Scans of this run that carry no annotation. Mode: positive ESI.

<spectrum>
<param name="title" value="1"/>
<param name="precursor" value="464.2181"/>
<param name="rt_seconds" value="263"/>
<productMz>120.0839 219.1494 235.1426 244.1299 245.1273 278.1249 285.1181 312.1536 341.6884 358.1449 391.2627 392.1834 399.6795 401.1949 407.6729 408.1785 441.2023 464.2159</productMz>
<h>10 7 13 11 9 7 7 7 8 12 8 7 7 8 100 35 7 27</h>
</spectrum>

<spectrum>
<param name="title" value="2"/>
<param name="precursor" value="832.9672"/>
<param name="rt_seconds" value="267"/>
<productMz>212.1301 230.1086 244.1293 245.1120 246.1153 281.0402 326.2137 344.8229 374.1870 428.2117 523.0975 583.3210 646.8777 683.3988 731.3651 827.4276 828.4312 829.5214</productMz>
<h>20 47 32 100 27 18 16 17 27 23 22 19 17 16 17 75 63 18</h>
</spectrum>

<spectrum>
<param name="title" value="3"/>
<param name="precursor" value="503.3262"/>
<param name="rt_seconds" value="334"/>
<productMz>86.0946 121.0893 159.0665 162.0542 171.2157 175.0951 176.0697 201.1260 202.8721 217.0364 244.1264 244.1678 245.1709 260.1651 261.1669 262.1707 358.1191 404.9297</productMz>
<h>6 5 7 7 5 6 11 6 7 8 6 100 30 72 17 7 6 6</h>
</spectrum>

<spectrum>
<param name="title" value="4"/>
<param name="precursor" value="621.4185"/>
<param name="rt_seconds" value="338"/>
<productMz>121.0851 167.0253 171.1145 226.1207 230.8535 250.9227 280.1041 299.1693 359.2414 404.9581 424.5108 485.2907 486.4826 487.3964 491.0225 542.7978 608.5159 621.4141</productMz>
<h>10 9 8 8 10 10 9 8 9 9 11 9 9 8 10 9 13 100</h>
</spectrum>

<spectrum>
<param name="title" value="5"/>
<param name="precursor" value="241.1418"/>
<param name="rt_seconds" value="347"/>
<productMz>81.0700 93.0529 105.0367 149.0101 155.0643 158.0574 158.8725 159.0675 167.0715 168.0777 170.0577 172.0752 172.0988 184.0774 185.0797 186.0871 199.0986</productMz>
<h>9 10 9 12 9 13 10 100 7 7 11 44 20 36 6 10 8</h>
</spectrum>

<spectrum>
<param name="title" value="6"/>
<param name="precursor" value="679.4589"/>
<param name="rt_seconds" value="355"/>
<productMz>133.0641 174.0524 211.1465 384.8361 421.9751 426.9595 430.0541 438.1930 466.9172 468.2068 470.4505 473.0585 555.4498 560.8414 586.9807 622.8519 622.9888 679.4622</productMz>
<h>9 10 10 9 13 10 11 12 10 9 9 10 10 11 11 9 9 100</h>
</spectrum>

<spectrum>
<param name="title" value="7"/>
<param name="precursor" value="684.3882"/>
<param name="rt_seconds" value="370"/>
<productMz>119.0896 185.0905 239.1606 265.2059 270.1853 271.1904 272.1971 273.1981 274.9444 311.9250 376.0653 381.1130 437.1889 437.2531 438.1983 439.1951 502.9526 551.3532</productMz>
<h>4 5 4 4 100 22 4 6 5 4 4 3 12 4 4 3 4 4</h>
</spectrum>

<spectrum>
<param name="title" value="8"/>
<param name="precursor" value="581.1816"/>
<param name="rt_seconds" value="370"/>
<productMz>97.0217 98.9739 135.0828 167.0227 169.1024 176.0590 277.0726 313.0953 314.9518 437.1928 438.1899 453.1583 471.1662 489.0639 489.1339 489.2633 490.1322 507.1446</productMz>
<h>18 18 15 17 15 15 24 16 15 46 15 37 41 19 100 15 19 15</h>
</spectrum>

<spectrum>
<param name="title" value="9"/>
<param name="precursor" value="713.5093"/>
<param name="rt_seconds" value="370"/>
<productMz>101.1054 117.0913 130.0544 157.1158 175.1320 209.0862 269.0333 282.2744 283.2858 296.9522 297.2822 299.3039 300.3120 302.0093 407.1693 472.1595 542.1588 593.5200</productMz>
<h>9 8 11 9 10 9 12 13 11 8 8 100 19 10 8 8 9 9</h>
</spectrum>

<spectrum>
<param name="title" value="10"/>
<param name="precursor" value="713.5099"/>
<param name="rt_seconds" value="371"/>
<productMz>117.0886 147.0176 149.0153 157.0264 157.1211 173.1387 175.1324 201.0956 206.0421 282.2785 298.9224 299.3055 300.3091 437.1906 571.9987 572.3411 577.5244 627.9718</productMz>
<h>19 14 14 11 11 12 11 14 11 17 11 100 24 22 15 12 19 12</h>
</spectrum>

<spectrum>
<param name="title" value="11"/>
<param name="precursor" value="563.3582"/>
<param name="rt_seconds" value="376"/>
<productMz>79.0705 97.9973 123.1147 154.9256 169.0145 280.0673 286.9423 288.0446 291.9274 292.1665 293.1702 294.1811 295.1832 300.1258 312.1916 348.8911 377.1144 379.0161</productMz>
<h>4 5 5 5 4 4 4 5 5 40 14 100 31 5 7 5 4 5</h>
</spectrum>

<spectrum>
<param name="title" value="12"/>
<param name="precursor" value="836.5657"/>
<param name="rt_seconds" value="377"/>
<productMz>292.1659 293.1682 294.1828 295.1852 296.1876 310.1771 312.1913 563.3635 564.3566 565.3729 566.3794</productMz>
<h>26 9 100 25 6 4 7 3 3 7 3</h>
</spectrum>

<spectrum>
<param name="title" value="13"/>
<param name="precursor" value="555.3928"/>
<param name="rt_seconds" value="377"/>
<productMz>196.1001 200.8949 235.1134 256.0498 270.1828 272.2015 278.1310 281.0995 284.2013 285.2012 288.1983 292.8826 296.2604 337.1391 385.9754 413.1072 437.2016 450.2088</productMz>
<h>12 12 14 13 26 76 10 15 100 17 12 10 10 15 10 12 10 10</h>
</spectrum>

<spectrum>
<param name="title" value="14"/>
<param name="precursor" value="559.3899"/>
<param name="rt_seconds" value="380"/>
<productMz>112.0278 143.9627 167.1078 260.9053 270.1784 270.2318 271.2065 272.1984 286.1690 288.1946 289.2046 293.1638 354.1172 354.9669 416.0428 438.9431 541.0540 548.1752</productMz>
<h>15 15 14 13 25 16 14 41 13 100 20 14 17 14 14 12 13 14</h>
</spectrum>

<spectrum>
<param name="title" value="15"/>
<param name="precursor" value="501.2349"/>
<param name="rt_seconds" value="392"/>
<productMz>131.0059 210.0904 242.0589 245.9312 266.0707 317.1420 318.1428 321.1343 335.1519 336.1551 353.1639 354.1626 354.8199 355.1719 367.3457 407.2451 409.1891 412.1980</productMz>
<h>15 13 13 16 14 54 13 16 100 37 85 25 14 12 12 14 65 14</h>
</spectrum>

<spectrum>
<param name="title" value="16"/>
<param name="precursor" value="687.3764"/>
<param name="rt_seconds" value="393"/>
<productMz>120.0633 135.1520 184.9875 261.1583 302.9286 335.1507 336.1432 339.0178 353.1619 376.7398 397.1270 409.1840 410.1917 422.9798 442.3513 492.0797 633.0065 685.4201</productMz>
<h>9 10 10 9 10 26 10 9 24 13 10 100 21 12 13 16 10 10</h>
</spectrum>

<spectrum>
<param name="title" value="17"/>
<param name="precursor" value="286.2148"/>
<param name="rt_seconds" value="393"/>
<productMz>111.1183 112.9890 158.0605 159.0666 160.0731 161.0522 172.0764 173.0802 175.0136 183.0665 184.0730 185.0825 186.0884 205.0697 214.1209 283.0460 284.1952 286.2144</productMz>
<h>6 6 9 62 21 7 43 9 7 10 27 17 16 6 7 5 6 100</h>
</spectrum>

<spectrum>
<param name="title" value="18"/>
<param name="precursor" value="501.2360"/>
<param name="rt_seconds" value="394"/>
<productMz>111.0387 139.0181 195.9776 202.1536 212.8657 295.1938 317.1404 318.1455 323.1647 324.1625 335.1505 336.1594 343.0525 353.1607 358.8870 409.1876 410.1888 433.0189</productMz>
<h>11 8 8 10 9 9 35 15 14 10 100 15 8 44 10 44 21 8</h>
</spectrum>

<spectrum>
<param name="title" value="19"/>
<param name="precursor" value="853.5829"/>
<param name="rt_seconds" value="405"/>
<productMz>130.9968 145.0066 175.1347 177.1423 293.2093 313.0247 389.1807 491.2027 558.2406 662.7217 670.3124 708.4798 729.8463 782.0252 794.4098 805.0349 851.2941 853.5831</productMz>
<h>15 10 9 12 12 18 10 12 14 14 12 14 13 12 10 11 14 100</h>
</spectrum>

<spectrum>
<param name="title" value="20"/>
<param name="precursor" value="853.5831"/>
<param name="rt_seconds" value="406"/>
<productMz>115.0801 128.9571 175.0399 184.1342 310.9706 332.9510 371.1851 404.1861 453.2510 515.9193 561.0107 643.1050 693.9196 708.9404 780.2752 796.3442 823.0374 853.5841</productMz>
<h>10 9 9 8 12 10 9 9 8 8 11 11 11 11 9 8 10 100</h>
</spectrum>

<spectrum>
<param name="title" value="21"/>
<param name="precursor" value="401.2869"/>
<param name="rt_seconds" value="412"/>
<productMz>132.9955 157.0612 162.0278 202.1080 211.1149 212.9154 252.0169 254.1009 260.9886 280.9367 284.0977 289.9307 296.2957 329.2005 338.1040 339.2052 383.0446 401.2867</productMz>
<h>10 10 10 23 14 9 21 10 13 14 10 10 12 12 14 12 11 100</h>
</spectrum>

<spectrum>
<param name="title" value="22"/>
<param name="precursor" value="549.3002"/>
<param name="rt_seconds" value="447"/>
<productMz>83.0471 104.9908 171.1298 215.1012 217.1212 225.1588 228.9662 232.8539 233.1116 233.2358 234.1115 319.2311 379.1696 380.1735 381.1747 400.2865 496.2246 547.3267</productMz>
<h>5 11 5 11 5 5 6 5 21 6 8 5 100 32 6 5 5 5</h>
</spectrum>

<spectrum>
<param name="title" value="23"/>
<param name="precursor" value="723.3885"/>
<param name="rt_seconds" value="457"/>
<productMz>184.0722 239.2436 243.1398 251.0445 292.1483 305.0675 379.1770 525.2272 526.2393 553.2253 553.2626 578.2427 578.5186 579.5364 581.5171 663.4490 677.7913 723.3942</productMz>
<h>16 12 14 15 15 14 15 100 22 16 28 15 14 21 14 18 13 62</h>
</spectrum>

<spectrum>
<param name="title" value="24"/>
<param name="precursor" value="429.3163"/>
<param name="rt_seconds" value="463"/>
<productMz>130.9969 133.0618 145.0977 176.0619 182.9762 195.9582 220.9019 220.9373 227.0274 237.1481 282.9659 287.1244 295.1974 301.1738 326.7628 339.2231 393.1165 429.3148</productMz>
<h>8 10 10 9 9 12 11 9 11 13 9 10 10 11 9 11 11 100</h>
</spectrum>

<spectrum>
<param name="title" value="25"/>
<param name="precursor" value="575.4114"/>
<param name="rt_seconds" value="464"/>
<productMz>135.1177 176.0593 192.1560 258.1410 266.1812 269.1670 275.1587 292.2673 333.1978 347.2149 358.1494 384.8867 405.1814 418.9056 418.9870 463.1190 568.1908 575.4108</productMz>
<h>13 13 13 10 10 9 19 15 12 13 14 12 10 12 10 12 11 100</h>
</spectrum>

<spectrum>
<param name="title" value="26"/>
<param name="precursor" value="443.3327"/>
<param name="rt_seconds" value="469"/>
<productMz>84.0905 86.0690 131.0062 151.1071 158.0869 175.0348 186.9018 208.0845 230.1596 241.0277 246.9835 269.1315 274.8690 283.2650 332.6797 340.3242 341.3219 443.3320</productMz>
<h>12 11 11 13 12 16 12 13 14 15 17 13 12 34 11 12 15 100</h>
</spectrum>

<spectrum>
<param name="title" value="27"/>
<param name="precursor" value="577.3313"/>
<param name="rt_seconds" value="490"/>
<productMz>104.9930 147.8765 149.0181 156.0610 182.1139 233.1126 243.1227 373.1639 378.0569 378.8087 379.0974 379.1696 379.2754 380.1718 407.2018 408.2075 519.0033 577.3323</productMz>
<h>9 6 9 5 5 12 6 5 5 6 5 100 7 29 43 11 5 11</h>
</spectrum>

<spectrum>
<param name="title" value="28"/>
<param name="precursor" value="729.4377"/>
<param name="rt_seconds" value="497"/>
<productMz>131.0834 162.0529 184.0743 315.1037 365.2089 412.7885 437.3217 438.3271 493.3512 531.2724 583.3765 590.5212 591.5310 684.4428 685.4341 686.4404 687.4342 729.4405</productMz>
<h>7 12 13 17 7 7 37 9 8 9 12 9 10 8 18 16 15 100</h>
</spectrum>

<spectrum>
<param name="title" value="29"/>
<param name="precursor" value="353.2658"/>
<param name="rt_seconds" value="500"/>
<productMz>87.0287 97.1059 111.0806 131.0856 159.0127 159.0662 172.0751 173.0836 174.0917 177.1715 186.0922 186.1098 214.1227 230.1350 285.1739 296.2947 312.2304 333.9057</productMz>
<h>18 22 24 17 20 25 100 19 20 17 35 24 18 21 17 22 17 18</h>
</spectrum>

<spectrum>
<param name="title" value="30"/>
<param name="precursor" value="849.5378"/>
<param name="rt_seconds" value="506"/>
<productMz>177.1110 207.2394 274.9607 299.2595 351.9918 415.2038 451.2354 475.3016 497.2230 497.2755 515.2738 519.2083 519.2618 520.2601 521.2694 523.2339 537.2642 755.4337</productMz>
<h>10 10 11 15 10 10 11 10 10 10 9 11 100 34 12 11 11 10</h>
</spectrum>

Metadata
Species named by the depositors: Homo sapiens
MS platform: maXis
Preparation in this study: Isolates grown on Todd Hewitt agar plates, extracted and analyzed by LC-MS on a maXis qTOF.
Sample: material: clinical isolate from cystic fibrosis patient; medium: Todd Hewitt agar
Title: CF Strains Todd Hewitt Agar
Tags: Cystic fibrosis, bacterial isolates
Repository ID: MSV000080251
